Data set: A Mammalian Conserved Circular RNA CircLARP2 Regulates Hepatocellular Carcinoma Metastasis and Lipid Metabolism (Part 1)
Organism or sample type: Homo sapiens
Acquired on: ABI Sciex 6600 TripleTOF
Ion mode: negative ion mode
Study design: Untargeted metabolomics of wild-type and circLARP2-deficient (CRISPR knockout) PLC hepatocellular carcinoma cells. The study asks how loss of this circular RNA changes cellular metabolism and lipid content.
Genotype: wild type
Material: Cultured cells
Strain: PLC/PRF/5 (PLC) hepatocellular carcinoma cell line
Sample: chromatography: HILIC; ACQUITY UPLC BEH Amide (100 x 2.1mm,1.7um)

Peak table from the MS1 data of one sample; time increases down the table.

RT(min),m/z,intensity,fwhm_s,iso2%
13.72,1056.6921,1.3e5,5,-
13.72,1177.8344,1.1e5,5,-
13.74,632.6013,1.0e6,6,-
13.74,1040.7260,9.3e5,7,24
13.74,953.6981,7.6e5,8,18
13.74,862.6583,4.4e5,6,-
13.74,1132.7231,2.0e5,6,-
13.74,732.5930,1.9e5,5,-
13.74,827.6926,1.8e5,6,-
13.74,311.1696,1.5e5,57,-
13.76,825.6887,1.1e6,7,-
13.76,964.7055,2.9e5,11,-
13.76,631.5101,1.5e5,4,-
13.77,641.5384,1.5e6,6,8
13.77,940.7053,1.2e6,8,19
13.77,759.6084,3.5e5,20,-
13.77,662.6120,2.9e5,6,-
13.77,858.6710,2.4e5,8,-
13.77,1148.8086,2.1e5,5,-
13.77,884.6809,1.8e5,7,-
13.77,1136.8114,1.7e5,6,-
13.79,1700.4051,4.3e5,7,63
13.79,1729.3818,3.6e5,6,43
13.81,1456.2346,7.5e5,6,50
13.81,1754.4119,3.2e5,6,-
13.81,1597.3080,1.4e5,7,-
13.81,217.8072,1.4e5,7,-
13.83,1182.8126,1.3e6,7,28
13.84,859.2323,1.1e6,9,19
13.84,860.1758,8.6e5,8,-
13.84,1674.8896,6.9e5,6,-
13.84,860.1281,3.3e5,8,-
13.84,938.6875,2.8e5,10,-
13.84,754.6152,2.0e5,8,-
13.84,667.5549,1.6e5,12,-
13.84,215.0503,1.3e5,7,-
13.86,1742.3776,1.4e6,11,60
13.86,874.6359,4.7e5,8,-
13.86,1235.8403,2.0e5,6,-
13.88,973.6770,4.4e5,12,-
13.88,1704.3761,2.8e5,11,-
13.88,1664.3613,1.8e5,9,104
13.88,1482.2459,1.5e5,9,-
13.88,1703.3680,1.4e5,5,-
13.89,849.6652,1.4e6,15,44
13.89,876.6861,6.5e5,15,-
13.89,943.6581,4.3e5,16,-
13.89,693.5693,1.7e5,7,-
13.91,872.6860,1.1e6,7,18
13.91,728.6441,8.2e5,6,15
13.91,826.6827,7.5e5,7,15
13.91,872.6394,4.6e5,23,-
13.91,1004.6200,2.5e5,14,-
13.91,824.6230,1.4e5,7,-
13.93,832.6109,2.2e5,47,-
13.93,834.6617,1.9e5,10,-
13.93,704.6206,1.1e5,7,-
13.95,1057.6405,6.3e5,8,23
13.95,917.6529,5.7e5,9,53
13.95,1041.6590,1.6e5,7,-
13.95,785.6267,1.4e5,6,-
13.95,377.2741,1.1e5,11,-
13.97,1063.6568,8.2e5,8,22
13.97,1262.8017,3.7e5,6,-
13.97,1125.6271,2.9e5,9,-
13.97,1131.6447,2.9e5,7,-
13.97,1148.8056,2.8e5,6,-
13.97,1011.6420,2.2e5,7,-
13.97,956.6591,1.9e5,7,-
13.97,634.6155,1.7e5,6,-
13.97,778.6159,1.6e5,6,-
13.97,1193.6170,1.3e5,6,-
13.97,1079.6315,1.3e5,5,-
13.97,230.9562,1.1e5,7,-
13.98,654.6065,1.2e6,7,10
13.98,953.6984,3.4e5,8,19
13.98,985.6409,2.7e5,8,-
13.98,608.6005,1.8e5,5,-
13.98,1057.7478,1.6e5,7,-
13.98,831.6627,1.6e5,15,-
13.98,987.6434,1.4e5,7,-
13.98,644.5777,1.4e5,4,-
13.98,1053.6271,1.3e5,5,-
13.98,747.5674,1.3e5,18,-
13.98,728.5638,1.2e5,8,-
13.98,1072.6053,1.2e5,4,-
13.98,942.7086,1.1e5,5,-
13.98,1021.6895,1.1e5,5,-
13.98,673.4834,1.0e5,8,-
13.98,1330.7895,1.0e5,4,-
14.00,1046.7763,1.7e5,6,-
14.00,790.6006,1.5e5,13,-
14.00,288.9374,1.4e5,6,-
14.00,745.5618,1.2e5,13,-
14.00,831.5996,1.2e5,15,-
14.00,872.5701,1.1e5,5,-
14.02,242.9441,8.0e5,13,-
14.02,248.9613,5.8e5,10,-
14.02,310.9322,5.3e5,10,-
14.02,624.5954,2.3e5,6,-
14.02,446.9075,1.4e5,8,-
14.02,1575.3034,1.3e5,7,-
14.02,910.6957,1.2e5,8,-
14.02,372.9027,1.2e5,8,-
14.03,316.9490,4.8e5,8,-
14.03,844.6892,4.8e5,7,-
14.03,1507.3198,4.4e5,9,61
14.03,304.9151,3.5e5,11,-
14.03,378.9198,3.5e5,9,-
14.03,384.9366,2.1e5,8,-
14.03,952.7451,2.1e5,9,-
14.03,962.6122,1.7e5,5,-
14.03,1168.7363,1.4e5,5,-
14.03,726.5439,1.2e5,9,-
14.03,452.9247,1.1e5,6,-
14.03,781.5101,1.0e5,5,-
14.05,736.6488,1.2e6,9,11
14.05,986.7541,1.2e6,7,-
14.05,771.6446,6.5e5,7,17
14.05,692.2736,6.3e5,5,-
14.05,774.5306,6.0e5,10,-
14.05,731.6325,5.7e5,9,-
14.05,1100.7475,5.3e5,6,29
14.05,791.5401,5.3e5,8,25
14.05,894.6246,5.1e5,9,-
14.05,1330.2177,4.1e5,7,98
14.05,730.5754,1.1e5,5,-
14.07,806.6000,1.3e6,9,22
14.07,1088.7474,5.8e5,6,-
14.07,984.7471,5.1e5,8,-
14.07,876.6483,4.7e5,7,-
14.07,390.3757,4.2e5,7,-
14.07,1408.2338,3.2e5,5,-
14.07,828.5984,2.9e5,5,-
14.07,822.5809,2.6e5,5,-
14.07,1018.6829,2.2e5,5,-
14.07,988.7606,1.8e5,5,-
14.07,1474.2571,1.8e5,6,-
14.07,762.5821,1.4e5,6,-
14.09,836.7018,1.1e6,8,24
14.09,692.9595,8.8e5,11,-
14.09,974.7545,8.7e5,7,21
14.09,950.6958,7.4e5,6,-
14.09,692.3043,5.4e5,6,-
14.09,1411.9104,5.0e5,8,46
14.09,1010.7628,2.4e5,11,-
14.09,1156.7351,2.0e5,5,-
14.09,734.6337,2.0e5,7,-
14.09,722.6338,1.9e5,7,-
14.09,742.5421,1.7e5,14,-
14.09,226.9664,1.4e5,10,-
14.09,646.9203,1.2e5,8,-
14.10,868.6086,4.5e5,6,-
14.10,1479.8947,2.3e5,5,-
14.10,724.6482,1.4e5,21,-
14.10,1449.2487,1.2e5,4,-
14.12,650.6110,1.4e6,9,14
14.12,1314.2288,9.2e5,6,36
14.12,1504.3167,7.6e5,5,45
14.12,1304.2030,2.0e5,4,-
14.12,796.6271,1.9e5,8,-
14.13,918.6224,3.7e5,10,-
14.13,364.3598,2.2e5,9,-
14.13,1612.3150,2.0e5,5,-
14.13,1366.9069,1.6e5,5,-
14.15,680.6232,1.5e6,7,-
14.15,780.5848,9.9e5,7,20
14.15,1478.2987,9.2e5,6,54
14.15,856.2177,5.4e5,9,-
14.15,1288.2156,5.1e5,6,42
14.15,770.6112,4.7e5,13,-
14.15,705.6181,4.0e5,8,-
14.15,666.2823,3.7e5,7,-
14.15,1662.3382,2.3e5,5,-
14.15,765.5230,1.8e5,9,-
14.15,220.1471,1.3e5,26,-
14.17,734.5941,1.5e6,9,-
14.17,1736.3729,1.3e6,7,68
14.17,940.6513,6.3e5,10,26
14.17,748.5123,5.4e5,8,-
14.17,955.6083,4.6e5,9,26
14.17,711.6374,4.3e5,5,-
14.17,1685.3996,3.8e5,7,83
14.17,1658.3555,3.2e5,6,-
14.17,1661.3604,2.1e5,6,-
14.17,948.7113,1.5e5,12,-
14.17,232.9320,1.3e5,11,-
14.18,1622.3778,1.5e6,7,56
14.18,900.7178,1.4e6,7,-
14.18,970.6711,8.5e5,7,35
14.18,878.6695,3.3e5,11,-
14.18,696.6166,3.2e5,5,-
14.18,672.6336,3.2e5,7,-
14.18,1054.6387,2.4e5,9,-
14.18,217.8065,1.8e5,7,-
14.20,986.6515,8.0e5,8,-
14.20,895.7033,6.4e5,6,-
14.20,938.6004,3.1e5,7,-
14.20,728.6438,2.9e5,10,-
14.20,908.6583,2.0e5,7,-
14.20,245.9841,1.7e5,5,-
14.20,790.6003,1.5e5,54,-
14.22,663.5380,8.4e5,7,-
14.22,682.6330,3.8e5,8,-
14.22,914.6486,3.1e5,11,-
14.22,1008.6365,2.9e5,11,-
14.22,1740.3810,1.9e5,8,-
14.22,407.2967,1.7e5,5,-
14.22,735.6334,1.7e5,14,-
14.22,217.8038,1.5e5,5,-
14.22,1023.5935,1.5e5,8,-
14.22,833.6156,1.2e5,40,-
14.23,978.7550,2.4e5,11,-
14.23,1076.6193,2.1e5,11,-
14.25,806.6005,1.0e6,8,22
14.25,801.6880,7.2e5,10,-
14.25,1100.7465,5.2e5,7,29
14.25,1060.6551,3.3e5,12,-
14.25,1168.7356,1.6e5,5,-
14.25,851.6803,1.6e5,7,-
14.25,652.6264,1.5e5,7,-
14.25,876.6786,1.4e5,7,-
14.25,949.7121,1.3e5,4,-
14.25,982.6379,1.3e5,5,-
14.25,989.6550,1.1e5,5,-
14.27,929.6992,1.4e6,8,16
14.27,736.6491,8.9e5,7,-
14.27,898.6946,8.8e5,12,-
14.27,698.6327,6.3e5,7,-
14.27,928.7031,6.3e5,10,-
14.27,774.5299,4.8e5,9,-
14.27,997.6865,4.5e5,8,-
14.27,692.9576,2.8e5,6,-
14.27,1065.6731,2.3e5,6,-
14.27,392.3911,1.9e5,10,-
14.27,726.5443,1.6e5,7,-
14.27,692.3027,1.5e5,6,-
14.27,734.6340,1.5e5,7,-
14.27,742.5419,1.4e5,69,-
14.27,716.5267,1.4e5,91,-
14.29,685.5945,1.1e6,8,-
14.29,1340.2458,4.3e5,5,39
14.29,791.5397,3.3e5,7,-
14.29,995.6721,2.3e5,21,-
14.29,1330.2170,2.3e5,5,83
14.29,732.6356,1.8e5,9,-
14.29,828.5975,1.6e5,3,-
14.29,983.7346,1.5e5,6,-
14.29,1063.6594,1.0e5,21,-
14.30,872.6793,1.4e6,13,-
14.30,894.6238,1.6e5,9,-
14.30,966.6791,1.4e5,9,-
14.30,1317.8449,1.1e5,6,-
14.32,902.6880,5.3e5,11,20
14.32,1249.8564,4.1e5,9,36
14.32,1203.8521,2.1e5,7,-
14.32,781.5107,1.4e5,5,-
14.32,831.5988,1.3e5,51,-
14.34,1008.6522,1.1e5,5,-
14.36,1009.6882,6.1e5,10,17
14.36,1077.6755,2.9e5,10,22
14.36,1003.6704,2.0e5,8,23
14.36,1139.6456,1.4e5,7,-
14.36,1145.6625,1.3e5,11,-
14.36,1071.6578,1.3e5,10,32
14.36,890.7024,1.3e5,10,-
14.36,1028.7316,1.2e5,6,-
14.36,1004.7723,1.0e5,9,-
14.37,960.7469,7.1e5,9,22
14.37,1054.7481,1.8e5,13,32
14.37,256.9560,1.6e5,62,-
14.37,931.6667,1.3e5,10,50
14.37,864.6874,1.1e5,10,-
14.39,986.7594,9.3e5,20,26
14.39,660.6325,1.7e5,6,-
14.39,230.9564,1.3e5,52,-
14.41,1276.8178,8.5e5,7,27
14.41,1162.8247,4.1e5,7,25
14.41,1344.8053,3.1e5,7,38
14.41,1198.8018,2.8e5,7,54
14.41,1412.7930,1.1e5,8,-
14.43,648.6327,1.3e6,7,10
14.43,711.6288,9.2e5,7,13
14.43,762.6260,7.5e5,7,12
14.43,1012.7781,4.9e5,12,27
14.43,808.6184,4.3e5,7,-
14.43,738.6649,2.1e5,15,-
14.43,1044.7699,1.7e5,11,-
14.43,1266.7887,1.1e5,6,-
14.45,916.6643,2.4e5,12,15
14.45,884.7232,1.7e5,7,-
14.48,824.7021,9.4e5,8,17
14.48,938.6957,8.9e5,7,-
14.48,862.6741,3.5e5,8,-
14.48,1006.6832,2.9e5,8,-
14.48,887.6952,2.5e5,8,-
14.48,1011.6714,1.2e5,7,-
14.50,848.6790,1.5e6,13,29
14.50,622.6169,1.0e6,7,8
14.50,736.6112,4.7e5,7,11
14.50,942.6805,4.4e5,8,-
14.50,782.6010,2.7e5,7,-
14.50,662.6136,2.0e5,6,-
14.50,750.5293,1.8e5,10,-
14.50,840.6525,1.5e5,8,-
14.52,812.7018,7.3e5,6,16
14.52,926.6947,6.8e5,6,-
14.52,994.6833,2.1e5,6,-
14.52,950.7266,1.5e5,15,-
14.54,860.7078,5.5e5,6,-
14.54,924.7151,2.3e5,10,-
14.54,990.7211,1.9e5,10,-
14.54,690.6434,1.3e5,9,-
14.54,1078.6574,1.1e5,9,-
14.54,936.7476,1.0e5,12,-
14.55,788.5468,2.3e5,9,26
14.55,872.5681,1.5e5,101,-
14.55,896.7230,1.1e5,8,-
14.57,660.6331,9.8e5,7,11
14.57,723.6292,7.4e5,7,-
14.57,810.6424,5.1e5,11,-
14.57,774.6264,4.4e5,8,14
14.57,699.6151,3.7e5,12,-
14.57,820.6161,2.8e5,5,26
14.57,720.6560,1.4e5,7,-
14.57,878.6294,1.3e5,10,-
14.57,750.6639,1.1e5,7,-
14.59,666.6432,6.4e5,7,-
14.59,702.6213,4.9e5,6,40
14.59,729.6398,2.0e5,6,-
14.59,780.6369,1.8e5,6,-
14.61,814.6369,4.6e5,7,-
14.61,758.6098,3.7e5,8,-
14.61,1072.7931,1.2e5,6,-
14.61,864.6507,1.2e5,5,-
14.61,882.6246,1.1e5,8,-
14.62,852.6133,4.7e5,10,16
14.62,920.6003,1.7e5,12,-
14.62,769.5101,1.2e5,10,-
14.62,714.5448,1.1e5,10,-
14.64,1316.2468,3.2e5,6,43
14.64,779.5394,3.0e5,9,-
14.64,1306.2177,2.4e5,7,72
14.64,816.6001,1.4e5,6,-
14.66,794.6004,1.0e6,7,21
14.66,824.7019,1.0e6,7,18
14.66,938.6951,9.1e5,7,23
14.66,860.6770,7.7e5,6,43
14.66,762.5304,5.1e5,9,11
14.66,724.6502,4.8e5,7,19
14.66,1006.6829,3.0e5,7,21
14.66,844.6839,2.9e5,13,-
14.66,719.6345,2.3e5,7,-
14.66,902.7353,1.4e5,7,-
14.66,928.6837,1.1e5,28,-
14.68,664.6280,7.8e5,11,-
14.68,710.6334,7.4e5,7,-
14.68,662.6124,4.6e5,6,-
14.68,1198.7187,1.5e5,7,-
14.68,680.3117,1.1e5,6,-
14.70,1114.7644,1.4e6,8,27
14.70,1182.7516,5.8e5,6,23
14.70,1036.7481,4.4e5,7,52
14.70,1250.7389,1.8e5,7,32
14.70,1063.7669,1.1e5,8,-
14.70,1176.7346,1.1e5,7,-
14.71,668.6229,6.2e5,8,-
14.71,1078.6972,2.9e5,11,25
14.71,700.6029,2.7e5,6,-
14.71,696.6466,2.2e5,10,-
14.71,1104.7360,1.5e5,7,62
14.71,1004.7759,1.5e5,9,-
14.71,1068.7580,1.5e5,8,-
14.71,932.6931,1.2e5,11,-
14.73,890.6895,1.0e6,11,18
14.73,1010.7098,7.1e5,11,21
14.73,958.6759,2.1e5,9,-
14.73,1146.6863,1.6e5,10,-
14.73,882.6998,1.5e5,13,-
14.77,787.6443,1.6e5,12,-
14.77,747.5689,1.1e5,51,-
14.78,310.9322,1.1e6,100,-
14.78,954.7579,2.6e5,9,17
14.78,906.6761,2.1e5,11,43
14.78,294.9544,1.7e5,101,-
14.78,858.6844,1.7e5,37,-
14.78,974.7618,1.5e5,11,-
14.78,933.6956,1.3e5,14,-
14.78,686.5609,1.1e5,9,-
14.80,669.5706,1.4e6,7,10
14.80,984.6933,1.2e6,11,20
14.80,659.5417,5.0e5,8,35
14.80,1052.6809,4.8e5,13,20
14.80,1120.6683,2.2e5,12,20
14.80,814.4942,1.8e5,9,-
14.80,861.7048,1.6e5,18,-
14.80,1294.1412,1.4e5,5,-
14.80,1114.6534,1.2e5,12,-
14.80,1046.6656,1.1e5,10,-
14.80,283.2653,1.1e5,8,-
